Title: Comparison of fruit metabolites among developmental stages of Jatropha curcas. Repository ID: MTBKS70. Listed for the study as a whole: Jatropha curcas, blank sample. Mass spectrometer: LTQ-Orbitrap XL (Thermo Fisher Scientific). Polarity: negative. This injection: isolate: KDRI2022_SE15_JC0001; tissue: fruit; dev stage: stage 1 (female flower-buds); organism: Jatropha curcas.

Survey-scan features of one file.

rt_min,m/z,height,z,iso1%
3.20,264.967,1.1e6,-,-
3.20,222.956,7.2e5,-,-
3.23,235.925,2.0e5,-,-
3.38,266.964,7.1e5,1,9
4.68,332.942,5.9e5,-,-
4.68,334.939,4.7e5,-,-
4.68,636.045,1.9e5,1,23
4.68,322.941,1.5e5,1,22
4.71,246.959,1.4e5,1,22
4.74,576.062,1.1e6,1,26
4.74,446.922,5.7e5,1,22
4.74,690.042,3.1e5,1,60
4.74,562.898,2.3e5,1,36
4.77,560.901,1.8e5,-,-
4.80,450.916,1.7e5,-,-
4.85,590.898,1.8e5,-,-
4.85,703.883,1.5e5,-,-
4.88,674.388,3.7e5,-,-
4.88,887.852,2.1e5,1,88
4.88,774.871,1.9e5,1,60
4.88,873.854,1.8e5,-,-
4.88,760.373,1.4e5,1,59
4.90,659.891,2.0e5,2,98
4.93,474.921,6.8e5,1,36
4.93,728.879,5.5e5,2,48
4.93,788.369,2.9e5,1,63
4.93,557.909,2.7e5,-,-
4.93,560.907,2.2e5,-,-
4.93,601.402,1.9e5,-,-
4.96,587.905,9.5e5,-,-
4.96,473.925,6.6e5,-,-
4.96,589.902,4.9e5,1,15
4.96,504.913,4.8e5,1,27
4.96,773.871,2.7e5,-,-
4.96,244.964,2.4e5,1,22
4.96,617.397,2.3e5,1,40
4.96,816.863,2.0e5,2,70
4.96,1016.829,1.9e5,1,77
4.96,789.867,1.7e5,1,47
4.96,760.872,1.7e5,-,-
